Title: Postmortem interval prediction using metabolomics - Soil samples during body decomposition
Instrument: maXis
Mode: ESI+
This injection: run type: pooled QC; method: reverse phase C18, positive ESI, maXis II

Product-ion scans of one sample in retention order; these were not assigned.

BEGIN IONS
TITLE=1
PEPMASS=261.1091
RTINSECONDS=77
243.1748 20
261.1061 100
END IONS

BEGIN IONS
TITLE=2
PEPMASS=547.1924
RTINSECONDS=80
160.9956 6
233.0779 28
335.2879 5
337.1057 100
337.9834 5
338.1011 19
339.0859 7
340.2276 5
345.2245 5
430.0882 5
END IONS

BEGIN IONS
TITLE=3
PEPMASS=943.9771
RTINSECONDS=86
303.0454 57
325.8721 59
424.3400 68
453.9480 59
477.1187 89
511.6918 79
565.9697 59
657.8633 100
663.3671 54
902.7618 79
END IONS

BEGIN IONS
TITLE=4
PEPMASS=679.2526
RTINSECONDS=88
337.1040 64
338.1057 19
339.1106 4
365.0487 3
365.1316 100
366.1318 24
367.1433 5
END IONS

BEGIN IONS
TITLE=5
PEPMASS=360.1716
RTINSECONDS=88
105.0359 23
163.0436 15
163.0764 100
164.0520 14
164.0791 22
343.1634 9
356.2033 8
357.2144 13
END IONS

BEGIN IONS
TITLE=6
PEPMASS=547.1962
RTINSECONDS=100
231.0467 7
233.0791 45
234.0694 7
337.1028 100
338.1048 25
339.1139 12
345.0358 9
365.1278 8
437.1678 8
458.9178 7
END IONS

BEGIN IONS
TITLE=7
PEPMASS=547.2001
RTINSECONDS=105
233.0690 16
243.9322 4
337.0492 12
337.1045 100
338.0362 4
338.0741 5
338.1088 21
339.1076 5
476.2798 4
524.9962 4
END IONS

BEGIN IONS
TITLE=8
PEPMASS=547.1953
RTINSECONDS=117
149.0674 6
223.2753 4
233.0853 18
234.0460 5
297.0186 4
321.1981 4
337.1051 100
338.0956 19
350.9672 5
489.1483 4
END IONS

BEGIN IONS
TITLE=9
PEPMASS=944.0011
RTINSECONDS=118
223.8706 9
229.9095 5
337.0632 5
424.4061 9
424.4685 8
461.1027 4
477.4544 9
886.9374 5
901.9947 6
943.9971 100
END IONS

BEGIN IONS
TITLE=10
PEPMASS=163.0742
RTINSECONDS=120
105.0252 22
163.0728 100
END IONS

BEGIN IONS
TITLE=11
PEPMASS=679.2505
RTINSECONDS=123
337.0334 6
337.1056 65
338.1065 12
365.1355 100
366.0934 5
366.1375 23
367.1466 7
END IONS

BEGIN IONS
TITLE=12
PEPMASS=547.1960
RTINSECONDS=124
233.0563 10
233.0848 12
336.9754 5
337.0334 8
337.1067 100
338.0486 5
338.0980 14
339.1055 6
387.1257 5
523.3487 5
END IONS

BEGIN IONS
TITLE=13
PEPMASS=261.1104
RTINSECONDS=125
261.0558 20
261.1147 100
261.1833 8
261.2366 9
END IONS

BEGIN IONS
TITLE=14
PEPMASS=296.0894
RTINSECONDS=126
160.9929 9
177.1238 10
197.8963 10
200.0337 8
200.0656 8
228.0979 9
257.2185 10
268.0802 8
279.2246 13
296.0926 100
END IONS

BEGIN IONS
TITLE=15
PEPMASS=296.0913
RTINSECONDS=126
117.0810 47
160.9548 47
180.0824 43
200.0686 39
225.9991 38
229.0642 42
236.0693 100
261.2283 54
267.0648 56
285.0666 50
END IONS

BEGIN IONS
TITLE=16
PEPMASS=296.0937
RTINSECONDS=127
99.0515 8
235.1571 7
236.0679 24
240.0613 8
247.0963 8
266.8142 9
279.2226 8
280.2312 7
285.0608 8
296.0902 100
END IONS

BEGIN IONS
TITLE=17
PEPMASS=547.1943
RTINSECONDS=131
164.8834 6
204.9984 3
233.0833 13
234.0759 4
247.9255 3
337.1055 100
337.2991 5
338.1046 19
339.1086 12
406.9691 5
END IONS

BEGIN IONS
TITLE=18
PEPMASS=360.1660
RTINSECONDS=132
163.0385 13
163.0756 100
164.0762 24
214.0410 5
215.0242 4
217.0796 6
295.1832 5
339.2073 6
360.1663 5
END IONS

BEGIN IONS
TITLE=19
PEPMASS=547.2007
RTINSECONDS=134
233.0780 15
285.1356 7
337.0312 19
337.0536 14
337.1041 100
337.2065 7
338.1115 16
339.0948 9
451.9135 5
475.1601 6
END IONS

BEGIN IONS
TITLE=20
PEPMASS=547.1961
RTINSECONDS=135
221.0423 6
225.0389 6
233.0780 19
234.0896 5
283.0247 5
337.1042 100
337.9872 5
338.0739 5
338.1161 25
445.0984 4
END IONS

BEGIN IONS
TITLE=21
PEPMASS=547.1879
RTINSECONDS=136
109.1001 4
202.9886 5
233.0753 16
337.0986 100
338.0638 12
338.1093 25
371.2116 5
399.0845 4
423.0776 4
431.9796 4
END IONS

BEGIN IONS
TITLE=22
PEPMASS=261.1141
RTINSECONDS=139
97.1022 95
145.0228 100
165.0041 29
219.0897 92
225.1593 59
END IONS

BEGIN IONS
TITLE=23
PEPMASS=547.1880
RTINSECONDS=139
221.0453 6
228.9058 7
233.0745 26
234.0393 5
324.2443 7
337.0297 14
337.1032 100
338.1055 35
365.1198 9
388.9930 6
END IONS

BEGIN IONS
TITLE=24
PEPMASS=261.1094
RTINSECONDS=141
174.9516 63
209.0736 68
242.1634 68
243.1155 100
254.9264 41
END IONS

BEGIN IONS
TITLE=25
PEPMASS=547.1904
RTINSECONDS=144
95.0036 5
133.9731 5
233.0792 20
337.1021 100
337.9562 4
338.1057 21
339.1098 4
344.9458 6
351.0520 5
365.1350 8
END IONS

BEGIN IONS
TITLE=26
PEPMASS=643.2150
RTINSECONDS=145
301.0725 11
365.0748 12
365.1347 100
366.1357 23
END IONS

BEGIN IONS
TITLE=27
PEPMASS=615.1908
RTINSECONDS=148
156.0133 4
271.0302 24
272.0285 5
301.0723 11
337.1046 100
338.1106 27
339.1186 5
END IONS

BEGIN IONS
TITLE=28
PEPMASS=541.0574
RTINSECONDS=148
156.0132 15
157.0250 4
270.9742 8
271.0301 100
272.0389 11
273.0318 7
377.8806 3
424.4735 5
480.4953 3
END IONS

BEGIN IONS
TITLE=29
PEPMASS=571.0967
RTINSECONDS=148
283.0018 8
292.9636 12
292.9994 12
293.0227 25
301.0744 100
302.0775 13
303.0744 8
321.1391 8
337.1111 14
365.1420 9
END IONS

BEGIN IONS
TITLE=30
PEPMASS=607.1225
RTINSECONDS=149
233.0691 7
256.1772 9
295.2026 7
337.0961 100
338.0144 7
338.0803 7
338.1134 25
339.0954 7
365.1418 11
480.0903 8
END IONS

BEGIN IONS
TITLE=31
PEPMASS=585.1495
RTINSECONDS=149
156.0082 74
179.9804 21
182.9898 24
249.0958 23
270.9604 30
271.0165 98
271.0354 100
272.0019 22
273.0296 39
326.9947 24
END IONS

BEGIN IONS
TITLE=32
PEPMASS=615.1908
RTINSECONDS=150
175.9900 9
271.0334 29
301.0787 25
335.1369 11
337.0458 15
337.1063 100
338.0622 9
338.0960 18
338.1185 15
339.2240 9
END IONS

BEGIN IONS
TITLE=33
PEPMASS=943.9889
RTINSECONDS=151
407.0596 8
413.8729 8
480.4927 18
621.8381 11
662.2527 11
678.8934 8
732.9639 8
744.4972 8
941.9959 9
943.9887 100
END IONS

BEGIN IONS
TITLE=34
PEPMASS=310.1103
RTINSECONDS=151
160.9955 17
184.8992 29
194.0468 20
210.0493 27
210.1082 17
238.0908 100
239.0962 35
250.1387 16
282.0736 46
283.0783 30
END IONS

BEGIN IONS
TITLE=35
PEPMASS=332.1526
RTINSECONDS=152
105.0325 13
149.0603 100
150.0640 20
245.1124 6
315.1282 5
END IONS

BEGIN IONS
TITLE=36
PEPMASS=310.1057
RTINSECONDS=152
182.0574 15
210.0572 10
211.0707 6
238.0558 8
238.0873 26
239.0500 7
249.0323 6
282.0734 27
283.0473 6
310.1066 100
END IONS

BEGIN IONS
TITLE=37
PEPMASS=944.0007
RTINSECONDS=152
320.9063 9
353.0330 7
367.4292 7
476.0883 10
509.8841 7
545.9608 7
664.3489 8
710.1994 9
770.9426 7
943.9969 100
END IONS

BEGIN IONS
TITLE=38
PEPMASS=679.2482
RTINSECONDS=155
337.1023 49
338.1036 8
365.1346 100
366.1357 19
END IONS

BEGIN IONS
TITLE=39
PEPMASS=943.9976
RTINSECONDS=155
357.0270 5
381.1007 7
390.9964 5
458.0999 6
538.1861 7
677.9524 7
769.9633 7
789.9039 5
941.4268 9
943.9932 100
END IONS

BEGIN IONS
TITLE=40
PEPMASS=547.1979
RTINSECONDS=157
112.0792 5
115.9416 5
133.9400 5
233.0740 16
234.0731 5
337.0349 8
337.1000 100
338.1081 21
409.0524 5
433.9587 5
END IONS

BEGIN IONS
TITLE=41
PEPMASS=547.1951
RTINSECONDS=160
115.9550 3
232.9517 4
233.0787 11
267.1573 4
335.2043 3
337.0326 9
337.1070 100
338.0625 3
338.1080 22
456.8464 4
END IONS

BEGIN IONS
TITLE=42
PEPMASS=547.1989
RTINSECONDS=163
166.9313 3
175.9780 4
233.0795 14
247.9935 4
337.0246 6
337.1025 100
337.9647 4
338.1094 24
365.1463 5
453.9402 4
END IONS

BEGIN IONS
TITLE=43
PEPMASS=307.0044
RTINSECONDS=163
108.0527 9
262.1802 5
283.0103 5
285.0085 13
305.1468 14
305.2189 8
305.2452 15
307.0077 100
END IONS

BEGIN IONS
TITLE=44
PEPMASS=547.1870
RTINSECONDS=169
115.9513 5
149.0611 8
233.0770 16
234.0534 7
256.9405 5
336.9217 6
336.9816 5
337.1023 100
338.1028 23
339.1159 6
END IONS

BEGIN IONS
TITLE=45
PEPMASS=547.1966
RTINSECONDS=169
153.9708 4
233.0178 5
233.0775 15
248.9910 4
337.0435 4
337.1071 100
338.1033 15
359.9429 4
414.8725 4
427.1210 4
END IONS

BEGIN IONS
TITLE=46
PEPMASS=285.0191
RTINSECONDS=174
108.0457 100
111.0797 37
122.1128 38
143.1081 39
155.9825 38
156.0134 67
167.1362 38
213.1920 33
243.2004 36
245.0799 36
END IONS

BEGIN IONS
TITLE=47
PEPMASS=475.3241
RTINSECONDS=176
191.9153 5
259.0180 4
342.9968 6
377.0535 3
380.9380 5
424.9130 4
437.0771 4
437.1307 4
457.3140 4
475.3218 100
END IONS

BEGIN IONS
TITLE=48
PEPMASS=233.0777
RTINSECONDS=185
197.0101 14
233.0746 100
END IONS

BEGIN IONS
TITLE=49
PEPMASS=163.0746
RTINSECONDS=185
105.0295 18
163.0766 100
END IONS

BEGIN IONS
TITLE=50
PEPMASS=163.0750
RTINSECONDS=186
105.0308 54
106.8521 5
149.0476 15
163.0722 100
END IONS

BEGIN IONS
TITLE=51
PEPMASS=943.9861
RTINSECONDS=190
284.9734 7
332.9241 7
337.0979 7
424.4062 7
433.9450 7
603.0349 8
639.0441 7
940.9611 17
941.0096 9
943.9935 100
END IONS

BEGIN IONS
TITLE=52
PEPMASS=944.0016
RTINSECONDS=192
337.1010 95
340.9263 54
391.0196 78
533.7033 54
653.9409 62
664.3309 100
687.8843 62
783.9190 100
901.7775 60
921.9899 64
END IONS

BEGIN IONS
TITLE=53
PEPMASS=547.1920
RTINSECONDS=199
115.9616 3
195.0937 3
232.9856 4
233.0813 13
291.0327 4
337.0468 11
337.1030 100
338.1061 21
365.1255 4
394.9616 4
END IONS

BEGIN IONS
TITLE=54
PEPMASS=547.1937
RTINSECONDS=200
218.0689 4
228.9054 3
233.0760 18
281.0014 5
313.0314 5
336.8316 4
337.1006 100
338.1056 34
339.1099 4
389.0705 4
END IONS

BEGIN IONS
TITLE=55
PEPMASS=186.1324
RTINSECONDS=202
105.0239 18
115.0615 21
116.9585 21
145.1105 16
163.1187 60
169.0141 17
169.0918 9
181.1024 22
181.9539 14
186.1313 100
END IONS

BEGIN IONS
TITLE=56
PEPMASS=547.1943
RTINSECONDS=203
233.0326 4
233.0838 16
250.9129 5
331.2258 4
337.0256 11
337.1047 100
338.1091 27
339.2240 5
409.0302 4
527.4957 4
END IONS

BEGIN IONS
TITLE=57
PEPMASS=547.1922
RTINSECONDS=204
233.0656 13
234.0849 5
246.9089 4
298.9539 5
337.0002 12
337.1021 100
338.1013 13
338.2278 5
339.1346 5
425.1735 4
END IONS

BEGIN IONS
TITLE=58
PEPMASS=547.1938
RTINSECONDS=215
233.0741 13
234.0779 4
248.9119 4
337.1043 100
337.7724 3
338.1071 27
365.1240 3
390.1328 4
432.8817 3
525.9918 3
END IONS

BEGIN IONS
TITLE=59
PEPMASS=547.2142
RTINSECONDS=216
233.0776 19
289.0569 5
337.0305 12
337.1051 100
337.1497 3
338.0247 4
338.1045 25
339.0738 4
342.9253 8
365.1293 4
END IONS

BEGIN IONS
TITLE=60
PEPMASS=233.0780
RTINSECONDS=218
106.0328 100
160.9948 84
179.0095 41
197.0101 83
END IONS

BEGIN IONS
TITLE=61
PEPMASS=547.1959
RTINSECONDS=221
233.0797 13
234.0811 12
235.0605 7
238.9071 5
337.0987 100
337.1998 7
338.0632 5
338.1114 36
355.2176 6
472.0540 6
END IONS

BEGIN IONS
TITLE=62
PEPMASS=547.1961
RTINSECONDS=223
233.0793 17
234.0822 6
264.1114 5
319.9349 5
337.1004 100
338.1022 27
339.1091 7
358.9878 5
437.9537 7
502.9772 5
END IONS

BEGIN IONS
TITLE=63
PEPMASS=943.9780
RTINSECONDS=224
179.0675 6
197.0812 6
256.8217 7
337.0747 7
468.8609 6
545.0274 9
567.9589 5
842.2811 5
903.0245 6
943.9915 100
END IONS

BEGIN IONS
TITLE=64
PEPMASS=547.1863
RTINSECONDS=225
233.0798 15
234.0778 6
337.0990 100
337.1410 6
338.1045 26
339.0988 5
407.0297 6
408.0456 5
454.9369 6
506.9308 6
END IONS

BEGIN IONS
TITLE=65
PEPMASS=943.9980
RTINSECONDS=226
267.0562 8
321.2275 10
339.1875 8
365.1202 8
366.1489 8
433.8778 8
433.9249 12
663.2742 7
901.9894 9
943.9922 100
END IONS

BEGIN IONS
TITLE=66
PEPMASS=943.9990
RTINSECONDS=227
338.0940 72
366.1047 78
392.1054 97
399.0849 72
417.1253 78
460.8373 96
501.1777 74
561.1758 99
627.0081 82
940.9831 100
END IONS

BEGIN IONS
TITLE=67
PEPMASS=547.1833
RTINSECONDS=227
217.0719 4
233.0751 15
256.9279 5
293.0692 4
337.1004 100
338.0588 6
338.1113 30
373.0547 5
383.1888 6
451.9412 4
END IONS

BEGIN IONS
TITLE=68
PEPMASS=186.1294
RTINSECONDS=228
127.0912 11
163.0046 7
163.1136 60
164.1209 9
167.1078 9
181.1272 17
186.1331 100
END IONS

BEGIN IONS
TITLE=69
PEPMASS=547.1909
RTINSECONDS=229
227.9308 7
233.0170 11
233.0717 14
234.0769 6
337.0407 8
337.1036 100
338.0677 9
338.1048 31
365.2063 6
526.9630 6
END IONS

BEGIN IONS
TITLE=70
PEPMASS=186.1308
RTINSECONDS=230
84.9445 8
93.0353 13
127.0980 17
135.0697 16
143.9730 15
147.0821 10
163.1148 87
164.0980 12
181.1276 68
186.1323 100
END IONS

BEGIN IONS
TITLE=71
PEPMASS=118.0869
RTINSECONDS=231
117.4565 4
118.0684 21
118.0878 100
END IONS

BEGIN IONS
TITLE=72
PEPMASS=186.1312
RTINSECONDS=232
121.0564 10
163.0792 16
163.1165 93
164.1129 19
167.1105 21
169.0903 16
181.1097 12
181.1301 16
181.9635 12
186.1323 100
END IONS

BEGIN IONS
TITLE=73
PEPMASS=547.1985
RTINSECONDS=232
233.0015 4
233.0528 5
233.0806 11
278.1076 4
337.0509 11
337.1095 100
338.0314 5
338.1065 13
339.1013 9
526.9432 4
END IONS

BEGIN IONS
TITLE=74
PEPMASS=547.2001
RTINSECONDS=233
229.9308 4
233.0378 4
233.0778 18
234.0833 5
337.0021 5
337.1015 100
338.1088 20
339.0135 4
339.2061 4
509.0511 4
END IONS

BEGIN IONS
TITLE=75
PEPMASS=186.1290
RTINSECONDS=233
95.0119 18
97.1030 19
99.0623 13
161.1023 15
163.1160 96
163.9347 14
164.1052 14
164.1173 12
181.1134 12
186.1254 100
END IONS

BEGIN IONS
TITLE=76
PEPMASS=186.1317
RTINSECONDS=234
93.0403 6
121.0634 15
145.1039 8
146.1102 15
147.1020 7
163.1175 76
167.1083 12
181.1206 37
186.1326 100
END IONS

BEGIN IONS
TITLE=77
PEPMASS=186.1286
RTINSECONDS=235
84.9645 12
145.1089 26
163.0824 17
163.1155 100
163.9439 12
165.1093 19
167.0540 12
181.1018 18
181.1273 22
186.1273 82
END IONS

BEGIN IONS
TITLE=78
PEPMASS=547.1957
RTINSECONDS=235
233.0428 7
233.0793 14
234.0796 4
337.1015 100
338.0474 4
338.1041 11
339.1157 5
339.2089 4
365.1404 4
389.9984 4
END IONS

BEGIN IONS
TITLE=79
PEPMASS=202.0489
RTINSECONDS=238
155.8734 5
183.0343 19
194.9895 23
199.9465 20
202.0521 100
END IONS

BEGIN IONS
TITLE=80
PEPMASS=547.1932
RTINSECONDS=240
233.0448 5
233.0703 13
289.1690 6
331.2227 4
336.9611 5
337.1022 100
338.1073 18
339.1163 4
364.2349 4
365.1058 4
END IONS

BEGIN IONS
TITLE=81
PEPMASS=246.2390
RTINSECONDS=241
124.0907 8
163.1452 10
217.0610 7
235.0754 6
246.2391 100
END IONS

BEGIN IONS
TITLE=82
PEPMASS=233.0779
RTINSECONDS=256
105.0376 6
154.9847 4
160.9893 5
176.8023 5
191.9030 6
196.9863 3
233.0792 100
END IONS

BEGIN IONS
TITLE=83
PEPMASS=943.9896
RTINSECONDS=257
135.0043 12
294.0537 10
298.9688 9
338.1054 9
370.9666 9
460.8557 8
628.9124 7
669.3234 9
844.8886 10
943.9879 100
END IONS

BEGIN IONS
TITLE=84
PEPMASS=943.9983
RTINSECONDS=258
267.0558 13
337.0943 10
365.1397 11
373.0748 19
399.0769 11
401.4947 10
630.1029 15
662.1768 12
922.0256 13
943.9975 100
END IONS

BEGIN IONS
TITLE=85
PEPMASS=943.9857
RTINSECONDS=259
175.1139 12
229.1299 16
337.0901 10
349.0077 11
364.9588 16
375.0252 10
479.0750 23
731.1814 10
808.9644 12
943.9954 100
END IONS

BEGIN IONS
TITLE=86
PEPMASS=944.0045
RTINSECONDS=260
285.0602 66
315.2162 78
325.0249 54
337.1070 59
592.8489 78
658.8104 100
677.9725 61
840.5626 49
889.1013 76
940.4812 49
END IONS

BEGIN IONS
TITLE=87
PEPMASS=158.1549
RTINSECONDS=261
115.9585 11
124.9926 8
128.9536 18
140.1148 10
158.1518 100
END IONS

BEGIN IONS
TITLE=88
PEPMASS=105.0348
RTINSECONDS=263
104.9120 12
105.0368 100
END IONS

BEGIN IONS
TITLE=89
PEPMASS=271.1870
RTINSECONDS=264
105.0304 4
174.9540 7
229.0680 7
249.8505 3
252.1697 7
253.1102 6
271.1874 100
END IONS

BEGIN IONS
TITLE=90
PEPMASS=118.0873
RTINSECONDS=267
117.1067 16
118.0874 100
END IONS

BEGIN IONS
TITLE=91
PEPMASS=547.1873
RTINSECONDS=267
233.0780 22
235.0529 4
289.9036 4
330.2076 4
337.0101 4
337.1057 100
338.0589 5
338.1007 20
407.0637 5
486.0322 4
END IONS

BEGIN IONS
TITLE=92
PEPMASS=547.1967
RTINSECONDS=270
233.0648 11
234.0720 7
240.9541 12
336.9635 6
337.0554 19
337.0990 100
338.0892 21
340.1125 9
411.9420 6
433.8268 8
END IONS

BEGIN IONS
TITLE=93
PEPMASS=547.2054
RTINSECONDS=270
232.9663 3
233.0778 15
337.0422 4
337.1009 100
338.0721 6
338.1086 23
339.0946 3
435.0998 4
443.0012 3
END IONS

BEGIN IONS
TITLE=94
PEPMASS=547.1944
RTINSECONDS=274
133.9495 5
233.0822 13
247.9443 4
249.8877 5
337.0960 100
338.1071 52
339.1068 13
339.2210 4
389.0478 4
413.8792 4
END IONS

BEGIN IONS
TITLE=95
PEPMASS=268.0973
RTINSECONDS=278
109.1066 100
184.1107 39
212.0866 36
251.1966 83
END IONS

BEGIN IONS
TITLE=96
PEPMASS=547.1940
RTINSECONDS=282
133.9971 6
229.0855 5
233.0702 12
234.0422 5
305.1009 4
306.0934 6
337.1040 100
338.0801 9
338.1109 13
545.1282 5
END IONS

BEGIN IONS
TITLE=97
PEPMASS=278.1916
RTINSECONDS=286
91.0513 16
105.0649 9
117.0734 17
178.0854 9
179.0877 9
189.0909 10
227.0442 11
233.1373 29
255.0432 9
278.1938 100
END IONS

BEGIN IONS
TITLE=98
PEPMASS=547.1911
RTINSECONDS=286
209.1004 4
233.0739 14
235.0925 6
303.0182 8
337.1050 100
338.0064 4
338.1083 27
339.0967 7
366.9186 5
411.9144 4
END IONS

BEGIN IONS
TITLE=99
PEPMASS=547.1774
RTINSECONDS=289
115.9627 7
197.0206 6
205.0739 6
233.0608 11
313.0508 6
322.2343 7
337.1031 100
338.0851 18
338.1130 17
374.0694 7
END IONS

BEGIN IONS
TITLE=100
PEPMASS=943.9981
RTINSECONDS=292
337.0983 20
417.1549 17
591.2012 12
629.1736 12
629.4434 14
633.2952 19
682.0812 13
819.9335 12
874.3372 12
943.9934 100
END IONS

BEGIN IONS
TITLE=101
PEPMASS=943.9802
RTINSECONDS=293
281.1580 16
316.6879 13
365.1277 13
369.1375 12
417.1686 16
510.1987 17
606.9894 19
635.3404 13
700.1698 18
943.9915 100
END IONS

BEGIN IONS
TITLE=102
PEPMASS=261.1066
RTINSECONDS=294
228.1013 100
END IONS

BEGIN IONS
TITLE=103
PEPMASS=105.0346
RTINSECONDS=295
95.0485 18
105.0353 100
END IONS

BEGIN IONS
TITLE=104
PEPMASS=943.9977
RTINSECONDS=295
142.0974 51
269.0523 44
298.9525 73
337.1102 49
365.1433 100
542.3317 51
563.1102 49
596.0589 52
645.0123 56
665.3542 48
END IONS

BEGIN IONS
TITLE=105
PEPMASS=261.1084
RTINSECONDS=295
219.1377 8
245.0654 8
261.1059 100
END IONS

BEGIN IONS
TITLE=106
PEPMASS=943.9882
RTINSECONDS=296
256.7106 54
277.2194 69
337.1307 78
339.2259 90
454.9318 100
527.1804 69
537.0648 75
564.1123 82
687.0849 63
767.2131 71
END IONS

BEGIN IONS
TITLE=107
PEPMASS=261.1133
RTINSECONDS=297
98.9853 17
175.0734 21
261.1148 100
END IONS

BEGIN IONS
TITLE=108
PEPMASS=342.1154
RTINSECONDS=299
105.0323 16
163.0501 24
163.0770 100
268.0757 18
268.0973 29
269.1054 13
276.0954 7
280.0685 6
286.1098 14
292.0823 6
END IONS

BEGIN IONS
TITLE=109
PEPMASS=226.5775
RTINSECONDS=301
113.9621 54
131.9840 36
146.9684 28
187.1588 37
212.0654 71
212.1045 100
215.8265 21
END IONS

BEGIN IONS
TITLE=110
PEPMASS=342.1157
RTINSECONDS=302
105.0362 13
106.0424 8
163.0750 100
164.0769 5
244.9263 5
258.0624 5
268.0990 15
294.0981 5
314.0764 5
340.1101 8
END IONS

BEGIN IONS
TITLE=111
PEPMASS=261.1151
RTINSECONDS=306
109.1053 100
243.1465 78
END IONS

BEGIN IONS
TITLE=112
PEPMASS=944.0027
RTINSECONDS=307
198.1478 9
199.1384 12
337.0782 9
365.0682 11
525.9461 12
646.1976 9
696.9373 9
731.2671 9
901.2245 10
944.0079 100
END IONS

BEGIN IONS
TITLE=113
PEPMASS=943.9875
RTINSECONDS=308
312.9848 8
321.9375 7
366.1491 10
430.0361 8
581.7793 7
633.8776 9
637.0984 7
669.8105 9
732.2327 9
943.9966 100
END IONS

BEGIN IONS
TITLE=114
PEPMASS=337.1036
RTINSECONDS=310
336.1201 23
336.3557 1
336.9896 1
337.1042 100
END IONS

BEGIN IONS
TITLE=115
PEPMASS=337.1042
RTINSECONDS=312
308.0997 1
337.1041 100
END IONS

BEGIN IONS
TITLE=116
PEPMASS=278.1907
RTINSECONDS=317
103.0512 10
105.0259 9
117.0703 8
156.0756 8
178.0817 9
197.0130 10
227.0020 7
258.9098 13
260.8577 9
278.1894 100
END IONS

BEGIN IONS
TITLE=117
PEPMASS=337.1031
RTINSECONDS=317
336.1220 12
336.9735 1
337.1044 100
END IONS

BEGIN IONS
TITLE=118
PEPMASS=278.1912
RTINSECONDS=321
117.0608 18
151.1197 17
161.0246 12
165.1272 14
204.0790 18
208.8955 11
233.1303 46
233.9309 12
234.1301 14
278.1884 100
END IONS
